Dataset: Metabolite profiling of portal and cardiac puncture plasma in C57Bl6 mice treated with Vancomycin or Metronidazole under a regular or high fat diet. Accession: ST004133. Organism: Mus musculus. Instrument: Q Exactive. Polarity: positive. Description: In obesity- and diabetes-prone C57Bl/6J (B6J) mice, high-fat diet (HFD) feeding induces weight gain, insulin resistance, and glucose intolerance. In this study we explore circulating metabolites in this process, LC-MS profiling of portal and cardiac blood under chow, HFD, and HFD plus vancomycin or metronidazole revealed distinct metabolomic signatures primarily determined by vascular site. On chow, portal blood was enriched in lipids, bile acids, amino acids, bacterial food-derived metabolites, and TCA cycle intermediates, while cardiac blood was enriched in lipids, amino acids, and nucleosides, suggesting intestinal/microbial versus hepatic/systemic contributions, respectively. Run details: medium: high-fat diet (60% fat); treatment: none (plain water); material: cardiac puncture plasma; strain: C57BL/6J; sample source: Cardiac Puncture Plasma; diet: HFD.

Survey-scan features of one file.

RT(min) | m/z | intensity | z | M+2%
6.78 | 769.552 | 3.7e5 | 2 | -
6.78 | 771.060 | 1.9e5 | - | -
6.79 | 730.532 | 2.3e6 | 1 | -
6.79 | 774.628 | 2.8e5 | 1 | -
6.79 | 782.052 | 2.8e5 | - | -
6.79 | 781.046 | 2.4e5 | - | -
6.79 | 81.393 | 2.0e5 | - | -
6.79 | 749.580 | 2.0e5 | - | -
6.79 | 718.568 | 5.9e5 | 1 | -
6.79 | 380.253 | 2.2e5 | - | -
6.79 | 742.566 | 1.8e5 | - | -
6.80 | 398.323 | 5.9e5 | 1 | -
6.80 | 774.556 | 4.4e5 | 1 | -
6.80 | 768.543 | 2.1e5 | - | -
6.80 | 234.097 | 6.4e5 | 1 | -
6.80 | 564.355 | 5.7e5 | - | -
6.80 | 748.575 | 4.9e5 | - | -
6.80 | 81.728 | 3.7e5 | - | -
6.80 | 81.727 | 2.1e5 | - | -
6.81 | 81.617 | 9.2e5 | - | -
6.81 | 81.615 | 5.7e5 | - | -
6.81 | 232.081 | 5.5e5 | 1 | -
6.81 | 114.066 | 3.1e5 | - | -
6.81 | 216.112 | 2.3e5 | - | -
6.81 | 102.127 | 1.7e6 | - | -
6.81 | 206.091 | 8.6e5 | 1 | -
6.81 | 228.073 | 4.0e5 | - | -
6.81 | 768.581 | 2.1e5 | 1 | -
6.81 | 382.269 | 1.8e5 | - | -
6.81 | 158.091 | 2.8e6 | 1 | -
6.81 | 648.375 | 1.0e6 | 1 | 9
6.81 | 720.547 | 4.8e5 | 1 | -
6.81 | 88.075 | 3.9e5 | - | -
6.81 | 254.063 | 2.7e5 | - | -
6.81 | 226.057 | 2.3e5 | - | -
6.82 | 706.532 | 1.5e6 | 1 | 12
6.82 | 371.324 | 4.4e5 | 1 | -
6.82 | 720.583 | 1.7e6 | 1 | 14
6.82 | 301.282 | 6.1e5 | 1 | -
6.82 | 653.330 | 2.1e5 | 1 | -
6.82 | 403.135 | 1.8e5 | - | -
6.82 | 80.024 | 1.7e5 | - | -
6.83 | 193.096 | 2.6e6 | 1 | -
6.83 | 128.130 | 1.1e6 | - | -
6.83 | 176.070 | 9.7e5 | 1 | -
6.83 | 81.017 | 4.1e5 | - | -
6.83 | 130.049 | 2.0e5 | - | -
6.83 | 162.054 | 1.9e5 | - | -
6.83 | 347.139 | 4.7e5 | 1 | -
6.83 | 272.206 | 4.4e5 | 1 | -
6.83 | 393.306 | 2.9e5 | 1 | -
6.83 | 427.300 | 2.0e5 | 1 | -
6.84 | 213.062 | 1.8e6 | 1 | -
6.84 | 121.083 | 8.1e5 | - | -
6.84 | 173.129 | 2.3e6 | - | -
6.84 | 369.121 | 2.1e5 | 1 | -
6.85 | 175.139 | 2.2e6 | - | -
6.85 | 127.124 | 5.9e5 | - | -
6.85 | 250.178 | 2.5e5 | 1 | 84
6.86 | 102.127 | 2.3e6 | - | -
6.86 | 144.981 | 1.3e6 | - | -
6.86 | 221.091 | 5.6e5 | 1 | -
6.86 | 167.083 | 3.2e5 | - | -
6.86 | 118.064 | 2.8e5 | - | -
6.86 | 146.979 | 6.5e5 | - | -
6.86 | 210.049 | 1.8e6 | 1 | -
6.86 | 127.124 | 1.0e6 | - | -
6.86 | 149.059 | 6.1e5 | - | -
6.86 | 130.158 | 5.1e5 | - | -
6.86 | 131.048 | 3.8e5 | 1 | -
6.87 | 776.572 | 2.8e5 | 1 | 18
6.87 | 140.999 | 2.7e5 | - | -
6.87 | 157.109 | 2.0e5 | - | -
6.87 | 188.067 | 1.9e5 | - | -
6.87 | 190.085 | 1.7e5 | - | -
6.87 | 218.099 | 1.2e6 | 1 | -
6.87 | 172.123 | 1.7e5 | - | -
6.88 | 102.127 | 2.4e6 | - | -
6.88 | 370.292 | 6.9e5 | 1 | -
6.88 | 129.133 | 4.1e5 | - | -
6.88 | 275.108 | 1.7e5 | - | -
6.88 | 372.308 | 6.6e5 | 1 | -
6.88 | 130.097 | 5.0e5 | - | -
6.88 | 88.112 | 4.8e5 | - | -
6.89 | 101.070 | 7.6e5 | - | -
6.89 | 116.143 | 2.3e5 | - | -
6.90 | 128.081 | 4.6e5 | - | -
6.90 | 369.130 | 2.1e5 | 1 | -
6.90 | 347.147 | 1.1e6 | 1 | 3
6.91 | 112.086 | 1.7e5 | - | -
6.91 | 130.097 | 9.5e5 | 1 | -
6.92 | 139.122 | 2.2e5 | - | -
6.92 | 101.070 | 9.0e5 | 1 | -
6.93 | 128.081 | 1.3e6 | 1 | -
6.93 | 173.077 | 3.9e5 | 1 | -
6.93 | 286.221 | 3.6e5 | 1 | -
6.94 | 165.054 | 4.3e5 | - | -
6.94 | 83.060 | 3.2e5 | - | -
6.94 | 258.190 | 2.0e5 | 1 | -
6.94 | 158.963 | 1.8e5 | - | -
6.94 | 72.080 | 5.8e5 | - | -
6.94 | 124.086 | 3.3e5 | - | -
6.94 | 130.086 | 2.2e5 | - | -
6.94 | 158.153 | 6.2e5 | 1 | -
6.94 | 239.147 | 2.1e5 | - | -
6.94 | 229.201 | 2.0e5 | - | -
6.95 | 155.009 | 4.6e5 | - | -
6.95 | 103.130 | 2.0e5 | - | -
6.95 | 231.169 | 2.4e5 | - | -
6.96 | 72.080 | 2.0e6 | 1 | -
6.96 | 80.024 | 2.1e5 | - | -
6.97 | 362.017 | 2.1e5 | - | -
6.97 | 165.054 | 2.5e6 | 1 | -
6.97 | 226.043 | 1.1e6 | 1 | -
6.97 | 194.127 | 5.8e5 | - | -
6.97 | 274.095 | 3.4e5 | - | -
6.97 | 74.060 | 2.6e5 | - | -
6.97 | 147.043 | 1.8e5 | - | -
6.97 | 413.213 | 1.7e5 | - | -
6.98 | 136.075 | 1.7e6 | 1 | -
6.98 | 123.043 | 3.5e5 | - | -
6.98 | 391.281 | 2.3e5 | - | -
6.98 | 150.127 | 2.0e6 | 1 | -
6.98 | 154.122 | 4.4e5 | - | -
6.98 | 347.296 | 3.0e5 | - | -
6.98 | 100.075 | 2.5e5 | - | -
6.98 | 261.129 | 1.9e5 | - | -
6.98 | 162.075 | 1.8e5 | - | -
6.99 | 221.091 | 4.4e5 | - | -
6.99 | 243.072 | 2.5e5 | - | -
6.99 | 234.156 | 1.2e6 | 1 | -
6.99 | 198.184 | 4.3e5 | - | -
6.99 | 613.335 | 2.7e5 | - | -
6.99 | 346.704 | 2.4e5 | - | -
6.99 | 396.184 | 1.8e5 | - | -
7.00 | 608.381 | 4.6e5 | 1 | -
7.00 | 135.101 | 2.4e5 | - | -
7.00 | 692.400 | 8.3e5 | 1 | -
7.00 | 145.169 | 2.6e5 | - | -
7.00 | 126.054 | 2.0e5 | - | -
7.00 | 355.719 | 1.7e5 | - | -
7.01 | 697.355 | 4.9e5 | 1 | -
7.01 | 209.104 | 2.9e5 | - | -
7.02 | 355.217 | 3.5e5 | - | -
7.02 | 193.123 | 3.1e5 | - | -
7.02 | 158.963 | 3.0e5 | - | -
7.02 | 344.277 | 2.1e5 | - | -
7.03 | 185.164 | 6.6e5 | 1 | -
7.03 | 167.153 | 2.3e5 | - | -
7.03 | 87.055 | 2.2e5 | - | -
7.03 | 151.096 | 3.5e5 | - | -
7.03 | 146.164 | 3.0e5 | - | -
7.03 | 173.200 | 2.0e5 | - | -
7.03 | 226.950 | 6.2e5 | - | -
7.03 | 109.075 | 2.3e5 | - | -
7.04 | 195.122 | 6.1e5 | 1 | -
7.04 | 130.086 | 5.3e5 | - | -
7.04 | 217.103 | 3.5e5 | - | -
7.04 | 139.122 | 2.4e5 | - | -
7.05 | 173.077 | 5.6e5 | 1 | -
7.05 | 143.153 | 3.9e5 | - | -
7.05 | 90.976 | 5.4e5 | - | -
7.05 | 90.091 | 3.9e5 | 1 | -
7.06 | 160.107 | 7.6e5 | 1 | -
7.06 | 116.081 | 7.7e5 | 1 | -
7.07 | 176.065 | 1.0e6 | - | -
7.07 | 130.086 | 1.2e6 | 1 | -
7.08 | 192.158 | 5.5e5 | 1 | -
7.08 | 81.017 | 3.2e5 | - | -
7.09 | 780.544 | 2.1e5 | 1 | -
7.10 | 329.140 | 3.3e5 | 1 | -
7.10 | 244.051 | 1.8e5 | - | -
7.11 | 237.085 | 3.4e5 | 1 | -
7.11 | 118.097 | 2.7e5 | - | -
7.12 | 312.038 | 2.9e5 | - | -
7.12 | 134.105 | 2.7e5 | 1 | -
7.12 | 482.216 | 1.8e5 | 1 | -
7.12 | 177.068 | 1.7e5 | - | -
7.12 | 116.143 | 2.9e5 | 1 | -
7.14 | 150.057 | 2.2e6 | - | -
7.14 | 75.099 | 1.3e6 | - | -
7.14 | 132.107 | 1.9e5 | - | -
7.15 | 100.111 | 2.0e5 | - | -
7.16 | 799.661 | 1.2e6 | - | -
7.16 | 783.630 | 9.4e5 | 1 | -
7.16 | 189.086 | 5.0e5 | 1 | -
7.16 | 652.406 | 3.4e5 | 1 | 8
7.16 | 797.646 | 2.0e5 | 1 | -
7.16 | 87.292 | 2.4e5 | - | -
7.17 | 368.717 | 2.5e5 | - | -
7.17 | 130.086 | 2.0e6 | 1 | -
7.17 | 736.426 | 5.8e5 | 1 | 13
7.17 | 377.732 | 3.6e5 | - | -
7.18 | 133.031 | 2.7e6 | 1 | 5
7.19 | 377.230 | 8.0e5 | 1 | -
7.19 | 148.042 | 1.7e6 | - | -
7.19 | 151.061 | 1.1e6 | 1 | 4
7.19 | 194.021 | 9.5e5 | 1 | -
7.19 | 104.052 | 8.8e5 | 1 | 6
7.19 | 152.053 | 8.6e5 | 1 | -
